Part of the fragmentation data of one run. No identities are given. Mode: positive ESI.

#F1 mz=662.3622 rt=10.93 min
# Mass	I
218.078	1608
336.141	8852
337.143	1941
338.169	325
354.179	1208
449.216	2988
450.235	820
549.253	9999
550.250	2047
551.239	352

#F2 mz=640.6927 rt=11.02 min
# Mass	I
186.130	676
196.106	9999
197.113	1015
214.111	5400
215.167	722
427.208	2785
428.255	492
527.282	4284
528.240	1022
612.369	1649

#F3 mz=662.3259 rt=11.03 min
# Mass	I
218.079	1219
303.353	580
336.134	9999
337.144	2033
354.142	829
449.225	3449
450.239	867
549.254	9398
550.260	2197
643.302	1942

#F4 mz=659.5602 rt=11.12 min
# Mass	I
232.066	1615
303.280	2386
336.153	2922
359.206	882
513.385	876
549.246	1401
640.364	3100
641.315	9999
642.352	5288
643.344	1560

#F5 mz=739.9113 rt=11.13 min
# Mass	I
266.241	3088
356.116	3025
499.170	2585
557.681	2308
606.209	2593
611.305	3081
640.242	7714
642.272	3235
693.301	9999
721.710	6303

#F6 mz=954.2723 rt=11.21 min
# Mass	I
314.167	231
414.175	239
427.279	953
428.247	216
445.238	252
527.250	1069
528.314	251
612.341	453
640.324	9999
641.295	2632

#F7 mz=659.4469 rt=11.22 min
# Mass	I
196.071	478
210.145	378
232.110	531
441.203	370
640.345	6059
641.319	9999
642.336	2876
643.249	698
654.354	682
655.260	369

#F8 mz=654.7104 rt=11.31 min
# Mass	I
196.129	9682
210.150	9999
211.170	1239
214.088	4445
228.070	2469
427.257	1191
441.238	3930
527.242	2832
541.262	3620
626.281	2261

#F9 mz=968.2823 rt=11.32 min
# Mass	I
427.165	472
428.220	239
441.259	443
527.284	709
528.230	202
541.286	1263
542.214	251
626.337	570
654.352	9999
655.301	3088

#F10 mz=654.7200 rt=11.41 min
# Mass	I
196.098	8837
210.107	9999
214.137	5195
228.088	3237
427.197	1542
441.238	2946
527.277	2739
541.281	3518
542.273	1125
626.248	2108

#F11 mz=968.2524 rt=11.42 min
# Mass	I
314.201	354
427.240	499
441.265	552
527.278	923
541.251	1045
626.304	454
627.457	292
653.778	222
654.328	9999
655.310	2824

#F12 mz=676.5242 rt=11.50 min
# Mass	I
218.111	989
336.168	9281
337.106	1133
350.165	4914
354.105	992
449.217	1618
463.244	2282
549.242	4899
563.264	9999
564.291	1340

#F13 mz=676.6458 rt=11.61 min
# Mass	I
218.071	1172
232.112	965
336.141	7856
337.132	2058
350.172	4829
463.227	3059
549.258	4289
550.225	1208
563.286	9999
564.264	2095

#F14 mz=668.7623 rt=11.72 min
# Mass	I
196.063	1900
210.136	9999
211.152	904
214.145	1384
228.110	2944
441.202	1412
455.285	1058
541.288	2719
555.329	1244
640.371	1055

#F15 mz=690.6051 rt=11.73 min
# Mass	I
232.122	1178
336.143	4523
350.133	9379
351.180	2115
463.240	3286
477.188	1384
563.267	9999
564.241	2607
577.238	5864
578.295	1230

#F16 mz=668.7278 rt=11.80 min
# Mass	I
196.115	2447
210.104	9999
211.126	1237
214.103	1687
228.124	3342
441.248	2274
455.292	794
541.276	3340
542.290	1305
555.304	860

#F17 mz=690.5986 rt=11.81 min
# Mass	I
232.116	1692
336.155	4587
350.149	9999
351.150	1916
463.258	2722
477.272	1496
563.275	9867
564.240	1980
577.267	5366
578.233	1290

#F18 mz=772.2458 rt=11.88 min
# Mass	I
381.117	4277
437.241	3047
511.178	4521
575.202	3088
611.647	2861
654.433	5873
689.380	9999
690.448	6518
696.241	3122
726.241	5712

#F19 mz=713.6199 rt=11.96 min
# Mass	I
196.137	277
210.137	1669
211.174	230
228.118	823
441.227	383
541.313	412
668.346	9999
669.317	2489

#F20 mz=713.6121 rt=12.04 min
# Mass	I
196.169	312
210.125	2106
211.190	322
228.093	669
441.316	325
541.253	501
640.342	429
668.357	9999
669.358	3073
670.359	256

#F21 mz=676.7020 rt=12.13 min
# Mass	I
336.154	9525
337.152	1743
350.158	4834
449.254	1617
463.243	3845
549.227	5082
563.272	9999
564.297	2180
668.379	5800
669.342	1937

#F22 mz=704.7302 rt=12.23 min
# Mass	I
232.144	1726
350.161	8998
351.161	2038
352.141	494
368.188	725
477.235	3047
478.259	959
577.265	9999
578.262	3044
579.245	395

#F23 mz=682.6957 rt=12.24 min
# Mass	I
200.124	431
210.130	9999
211.105	912
228.109	3859
229.072	561
328.196	523
455.263	2002
555.324	2788
556.241	860
654.387	947

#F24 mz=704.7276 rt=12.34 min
# Mass	I
232.093	1867
233.148	353
250.118	462
350.145	9999
351.117	1803
368.164	1183
477.230	2802
478.262	483
577.277	9940
578.218	2048

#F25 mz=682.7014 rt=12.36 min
# Mass	I
200.160	625
210.123	9999
211.102	1848
228.104	3825
328.175	595
455.251	2612
456.291	462
555.263	3862
556.296	1091
654.387	608

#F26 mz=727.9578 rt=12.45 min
# Mass	I
210.139	2311
211.115	384
228.142	914
455.242	405
555.280	781
556.304	272
682.370	9999
683.344	3664
684.298	650

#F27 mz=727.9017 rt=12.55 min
# Mass	I
210.160	2337
211.156	366
228.122	855
455.307	403
473.257	295
555.329	729
654.371	300
682.356	9999
683.336	3010
684.344	441

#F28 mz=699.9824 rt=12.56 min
# Mass	I
210.143	236
654.414	231
682.386	9999
683.326	4155
684.388	254

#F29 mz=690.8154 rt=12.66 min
# Mass	I
336.132	4807
350.146	9999
351.200	1673
463.269	2776
477.231	1208
563.278	9408
564.273	2158
577.277	4353
578.369	1279
682.368	2076

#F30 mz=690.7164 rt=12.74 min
# Mass	I
232.140	1805
336.142	4316
350.182	9999
351.180	1885
368.183	1297
463.208	2396
563.282	9828
564.235	2108
577.285	6352
682.358	3274

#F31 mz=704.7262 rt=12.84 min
# Mass	I
232.121	1976
350.169	9413
351.192	2099
368.167	1385
477.260	2575
478.256	760
495.297	440
577.273	9999
578.271	2189
579.250	380

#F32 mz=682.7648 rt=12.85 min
# Mass	I
200.166	545
210.104	9999
211.106	1056
228.133	3855
455.257	1357
555.263	3862
556.249	1163
654.420	687
677.393	984
678.278	747

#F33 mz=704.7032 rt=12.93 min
# Mass	I
232.092	1644
250.061	589
350.154	9999
351.179	1933
368.177	1232
477.222	2805
478.295	840
577.262	9887
578.312	3081
579.262	353

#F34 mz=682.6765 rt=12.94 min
# Mass	I
200.132	594
210.112	9999
211.121	1073
228.087	3217
455.293	1323
456.218	458
555.275	3064
556.242	1052
654.178	606
654.333	408

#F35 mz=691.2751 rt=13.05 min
# Mass	I
232.107	1622
336.155	4211
337.173	1462
350.155	7323
351.126	1279
463.261	2827
477.269	1271
563.265	9999
564.267	2243
577.278	5546

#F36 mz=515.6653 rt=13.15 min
# Mass	I
286.991	5410
368.397	4052
375.240	5683
382.241	4296
471.220	4211
473.696	7055
476.147	5532
497.209	6640
499.453	8827
500.118	9999

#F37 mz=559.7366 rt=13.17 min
# Mass	I
246.838	1478
314.317	3078
340.087	1354
349.155	1444
381.238	1573
401.185	3530
409.280	1941
427.251	1755
542.334	9999
543.200	2201

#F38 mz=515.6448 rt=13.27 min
# Mass	I
220.102	5229
472.311	2690
485.317	2929
495.537	2408
496.411	9999
497.220	3008
498.316	4440
499.507	2491
511.230	3376
513.086	2685

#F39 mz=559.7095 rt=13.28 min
# Mass	I
296.290	1706
349.142	928
391.266	1684
401.292	1705
409.237	3056
427.287	4484
516.313	976
540.010	1390
542.294	9999
543.317	2759

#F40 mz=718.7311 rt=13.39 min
# Mass	I
232.153	886
246.104	829
350.153	3098
364.164	6523
365.179	1846
382.178	760
477.252	727
491.277	1618
591.285	9999
592.307	2038

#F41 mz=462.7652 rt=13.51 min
# Mass	I
148.044	2032
149.074	251
166.064	9999
167.025	1002
296.263	1409
340.363	681
394.368	220
444.453	204
445.262	333
446.272	208

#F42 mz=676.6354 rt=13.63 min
# Mass	I
218.126	978
232.101	1083
336.148	9247
337.147	1539
350.191	3796
449.229	1468
463.250	2727
549.246	3681
563.235	9999
564.235	2339

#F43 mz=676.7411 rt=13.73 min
# Mass	I
218.094	1621
336.153	9027
337.164	1500
350.172	4741
354.157	1278
449.194	1501
463.268	3352
549.255	4199
563.272	9999
564.219	2051

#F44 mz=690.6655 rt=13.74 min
# Mass	I
232.047	1629
336.167	5624
350.180	9999
351.154	2190
463.290	1878
563.272	8710
564.262	2600
577.277	4990
578.291	1595
688.310	1388

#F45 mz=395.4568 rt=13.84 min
# Mass	I
251.130	2359
269.138	3891
293.156	3625
307.254	1449
311.197	9999
312.226	1412
325.213	1548
376.336	2837
377.287	9120
378.290	3398

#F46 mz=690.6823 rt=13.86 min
# Mass	I
232.108	1769
336.157	5234
350.158	9999
351.162	1914
368.156	1182
463.233	2176
563.267	9379
564.290	2445
577.263	4296
578.268	1346

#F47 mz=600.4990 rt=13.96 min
# Mass	I
296.356	3628
297.309	852
324.326	1824
394.349	652
540.391	3171
541.436	1110
564.361	592
582.405	9999
583.385	3935
584.450	1266

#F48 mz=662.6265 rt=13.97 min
# Mass	I
218.103	1405
336.107	8905
337.151	1721
338.099	402
354.121	845
449.225	3142
450.190	756
549.253	9999
550.240	2031
644.527	575

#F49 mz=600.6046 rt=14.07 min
# Mass	I
296.316	4226
297.310	1095
324.349	1578
392.329	695
540.347	1598
541.440	556
564.416	684
582.433	9999
583.460	3510
584.337	1036

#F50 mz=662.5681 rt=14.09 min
# Mass	I
218.056	1293
236.058	579
336.102	9179
337.122	1444
354.224	754
449.224	2995
450.244	625
549.256	9999
550.262	2588
551.234	635

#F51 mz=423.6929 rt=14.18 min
# Mass	I
297.214	7084
309.251	4799
310.341	2641
311.218	5073
312.202	1649
325.233	3022
404.385	3391
405.327	8525
406.317	9999
407.313	2473

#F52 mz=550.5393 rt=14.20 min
# Mass	I
161.121	1534
298.335	1457
336.372	1178
354.356	9999
355.380	2668
516.367	2248
517.386	1222
530.473	1136
532.461	1042
533.185	1971

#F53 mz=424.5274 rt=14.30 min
# Mass	I
296.319	829
338.317	341
350.325	1365
351.354	422
360.392	637
388.384	367
396.399	588
406.351	9999
407.347	2629
408.344	406

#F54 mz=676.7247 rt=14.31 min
# Mass	I
218.105	1415
336.144	8900
337.145	1744
350.142	5082
351.101	1380
449.212	1422
463.239	2905
549.266	4995
563.237	9999
564.289	2253

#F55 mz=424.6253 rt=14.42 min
# Mass	I
296.330	826
297.326	216
338.255	223
350.333	1489
351.392	215
360.335	485
396.360	393
406.358	9999
407.351	2700
408.374	224

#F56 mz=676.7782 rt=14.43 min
# Mass	I
218.081	904
336.143	9023
337.091	1947
350.182	4360
354.152	1189
449.199	1280
463.279	2445
549.221	4628
563.269	9999
564.261	2795

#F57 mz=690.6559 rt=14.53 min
# Mass	I
232.120	1949
336.154	4960
350.156	9853
351.203	2298
463.243	3276
477.250	2032
563.267	9999
564.265	1960
577.283	6191
688.305	3813

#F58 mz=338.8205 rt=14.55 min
# Mass	I
135.111	958
149.150	1839
153.115	1147
167.075	842
191.135	1350
296.306	3454
303.250	9999
304.349	1608
321.271	9740
322.329	1246

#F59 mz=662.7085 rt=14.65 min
# Mass	I
218.087	1477
336.143	7729
337.127	1535
354.235	1312
449.216	2575
549.259	9999
550.244	1797
551.264	531
644.458	2029
645.518	735

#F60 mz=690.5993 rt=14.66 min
# Mass	I
232.095	2125
336.120	5107
350.171	9999
351.115	2054
463.252	2842
477.243	1553
563.284	9901
564.225	2102
577.295	5043
688.278	2459

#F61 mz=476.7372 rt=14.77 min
# Mass	I
165.122	4116
180.102	4021
189.028	1628
282.273	1482
294.312	2531
296.362	3037
441.375	9999
442.337	3232
458.351	9457
459.394	3894

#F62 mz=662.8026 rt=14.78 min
# Mass	I
218.086	1077
336.139	9999
337.139	1847
354.146	1498
449.233	3986
549.240	9340
550.240	2480
608.408	742
644.445	2558
645.480	1045

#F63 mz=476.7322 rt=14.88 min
# Mass	I
165.084	3547
180.096	3159
189.044	1597
282.312	1390
294.296	2071
296.324	2453
441.352	9999
442.395	3222
458.369	8671
459.326	1977

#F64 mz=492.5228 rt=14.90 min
# Mass	I
296.329	9999
297.295	3017
324.323	1232
381.167	720
400.325	554
432.353	2549
460.397	8036
461.337	2359
474.395	1698
475.385	813

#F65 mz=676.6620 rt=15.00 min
# Mass	I
218.057	1459
336.120	8290
337.149	1355
350.160	5468
449.215	1712
463.250	3545
549.258	4604
550.236	1216
563.260	9999
564.255	2070

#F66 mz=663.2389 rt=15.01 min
# Mass	I
336.143	6269
337.175	1806
449.240	2751
495.239	3010
549.269	9257
550.304	2837
551.292	9999
552.291	3703
607.289	9169
608.292	2451

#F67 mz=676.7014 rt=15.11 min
# Mass	I
218.112	1106
336.110	9726
337.140	2217
350.171	5058
354.182	1097
449.232	2107
463.244	2386
549.243	4521
563.241	9999
564.247	2196

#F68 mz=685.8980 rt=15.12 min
# Mass	I
196.044	825
214.176	655
405.241	294
528.237	312
640.293	9999
641.293	3261
642.413	280
666.611	432
668.421	3252
669.359	637

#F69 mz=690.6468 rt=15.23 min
# Mass	I
232.124	1565
336.146	4548
350.157	9999
351.171	1854
463.253	2123
477.248	1409
563.284	8359
564.283	2218
577.279	5024
688.292	2103

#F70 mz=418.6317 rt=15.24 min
# Mass	I
140.015	9999
172.165	4934
231.899	3496
261.083	4140
293.069	4030
294.119	1987
390.342	3191
392.448	1695
400.235	2182
402.286	2854

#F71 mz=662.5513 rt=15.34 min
# Mass	I
218.082	1239
336.145	9999
337.146	2214
354.178	934
449.250	3227
489.393	1256
549.258	8344
550.245	1971
630.421	1869
631.396	1045

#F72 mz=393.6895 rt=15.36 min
# Mass	I
134.103	1739
211.098	997
251.124	685
267.178	2641
268.144	9999
269.139	4126
270.134	754
291.157	760
323.244	962
335.247	1749

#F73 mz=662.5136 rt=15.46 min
# Mass	I
218.050	1063
336.129	9999
337.089	1728
354.154	1011
449.211	2961
450.180	705
467.289	366
549.245	9262
550.229	1896
551.290	875

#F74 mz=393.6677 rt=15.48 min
# Mass	I
134.119	1230
199.060	621
227.120	797
251.054	627
267.119	1839
268.157	9999
269.131	4123
323.264	693
335.197	1214
375.324	1060

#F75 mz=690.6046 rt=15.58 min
# Mass	I
336.150	4565
350.162	9208
351.188	1865
463.214	2169
477.296	1337
563.295	9999
564.308	1822
577.277	4304
578.262	1239
688.303	2318

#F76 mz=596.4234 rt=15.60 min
# Mass	I
292.270	1649
310.272	3303
454.388	1689
522.474	4536
523.507	1380
550.531	1438
560.544	2556
576.582	1494
578.557	9999
579.592	3877

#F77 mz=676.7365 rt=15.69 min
# Mass	I
218.078	1477
336.147	9076
337.172	1454
350.153	4953
351.181	1000
449.217	1576
463.257	2824
549.260	4870
563.268	9999
564.251	3352

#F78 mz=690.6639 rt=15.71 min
# Mass	I
336.122	4340
350.172	9999
351.186	1874
368.146	1271
463.260	3022
563.267	7944
564.247	2024
577.279	4448
578.220	1454
688.279	1877

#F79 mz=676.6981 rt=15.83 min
# Mass	I
218.096	1721
336.127	9999
337.131	2162
350.157	5122
351.168	1239
449.240	1991
463.235	3049
549.233	4541
563.241	9882
564.253	2269

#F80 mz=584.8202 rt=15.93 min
# Mass	I
281.218	224
286.996	253
290.224	413
296.313	9999
297.311	1639
310.264	278
539.314	237
565.545	305
566.473	877
568.448	1759

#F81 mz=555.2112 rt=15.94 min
# Mass	I
296.362	3293
313.077	9999
327.217	2712
511.155	4865
535.524	4775
536.428	4047
537.241	3986
539.002	4975
550.707	2481
551.291	4416

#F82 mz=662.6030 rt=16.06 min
# Mass	I
218.074	1565
236.070	530
336.103	9413
337.110	1686
354.148	995
449.225	3134
450.240	774
549.264	9999
550.213	1827
551.225	490

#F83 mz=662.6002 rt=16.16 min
# Mass	I
218.074	1328
236.097	437
336.137	8481
337.113	1316
354.152	604
449.238	3342
450.253	712
549.265	9999
550.240	2296
551.246	521

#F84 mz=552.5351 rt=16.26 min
# Mass	I
186.046	1590
217.007	1570
229.023	6396
241.089	1581
256.080	5952
256.993	8246
258.028	1857
296.328	9999
534.517	5068
535.375	4001

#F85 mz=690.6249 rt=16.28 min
# Mass	I
232.134	1673
336.156	3896
350.167	9999
351.164	2468
463.220	2580
477.251	1601
563.276	9418
564.232	1843
577.296	7065
688.309	2311

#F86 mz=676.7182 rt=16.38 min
# Mass	I
336.159	9228
337.156	1753
350.137	4885
351.222	962
354.128	1431
449.229	1776
463.268	2600
549.266	4777
563.284	9999
564.285	2008

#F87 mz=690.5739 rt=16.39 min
# Mass	I
232.093	1672
336.192	5458
350.170	9999
351.185	1994
463.240	2229
563.277	9491
564.246	2014
577.264	5078
687.300	2807
688.307	3523

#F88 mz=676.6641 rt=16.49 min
# Mass	I
218.067	1429
336.119	8705
337.118	1687
350.155	4309
351.147	1218
449.227	1467
463.208	3239
549.262	3689
563.263	9999
564.282	2369

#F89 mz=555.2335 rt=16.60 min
# Mass	I
257.153	1487
296.349	2746
371.183	2702
468.261	1274
493.230	1775
511.271	3188
512.180	1290
537.245	3523
539.072	3635
553.456	9999

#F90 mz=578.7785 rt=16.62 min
# Mass	I
282.265	784
296.299	8861
297.280	1374
314.316	1527
480.364	536
533.226	2036
547.992	959
560.553	9999
561.572	4218
562.539	989

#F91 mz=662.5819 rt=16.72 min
# Mass	I
218.087	1075
219.045	428
236.068	443
336.151	8163
337.179	1610
354.184	959
449.209	2805
450.238	598
549.234	9999
550.228	2254

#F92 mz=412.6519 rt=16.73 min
# Mass	I
280.238	3403
296.294	4231
306.242	2055
308.291	9999
309.229	2817
352.247	1380
354.270	2401
366.331	2148
394.336	1996
396.358	1756

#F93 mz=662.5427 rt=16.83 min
# Mass	I
218.067	1137
236.117	446
336.136	9608
337.144	1731
354.139	1477
449.225	2986
450.204	416
549.253	9999
550.231	2710
551.225	561

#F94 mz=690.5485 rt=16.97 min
# Mass	I
232.110	2043
336.175	4860
350.153	9189
351.137	2070
463.203	2871
563.257	9999
564.278	1710
577.240	4399
578.266	1401
688.351	4731

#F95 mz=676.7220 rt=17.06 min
# Mass	I
336.145	9086
337.199	1947
350.167	4392
351.113	804
354.180	1048
449.221	1174
463.233	3159
549.252	4858
563.267	9999
564.208	2263

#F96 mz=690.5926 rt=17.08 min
# Mass	I
232.131	1849
336.154	4731
350.154	9750
351.170	2737
463.213	2849
563.253	9999
564.249	2176
577.262	4846
687.342	2060
688.316	3889

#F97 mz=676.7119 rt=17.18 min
# Mass	I
218.074	1160
336.122	9506
337.131	1664
350.152	5458
354.172	1183
449.221	1852
463.260	3271
549.269	4919
563.267	9999
564.264	2973

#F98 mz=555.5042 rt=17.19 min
# Mass	I
197.959	2780
260.056	2938
314.261	4171
357.246	2720
493.244	2552
511.166	9999
512.242	5419
538.410	2501
539.066	5818
553.334	4079

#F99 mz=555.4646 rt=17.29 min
# Mass	I
327.167	7465
371.092	4912
467.187	3637
483.440	3755
493.279	3462
511.257	9521
536.418	3420
538.364	3383
539.030	5205
553.297	9999

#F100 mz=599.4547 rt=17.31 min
# Mass	I
285.084	3693
493.153	3461
511.117	6277
537.200	3619
555.299	9999
556.242	4031
579.506	9855
581.310	4301
582.418	8841
589.397	4892

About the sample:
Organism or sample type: Fungi
MS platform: amaZon X
Preparation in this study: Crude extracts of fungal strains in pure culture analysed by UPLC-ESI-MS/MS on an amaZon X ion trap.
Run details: method: UPLC-ESI-MS/MS, amaZon X; setting: root endosphere isolate; material: crude extract of pure fungal culture
Project: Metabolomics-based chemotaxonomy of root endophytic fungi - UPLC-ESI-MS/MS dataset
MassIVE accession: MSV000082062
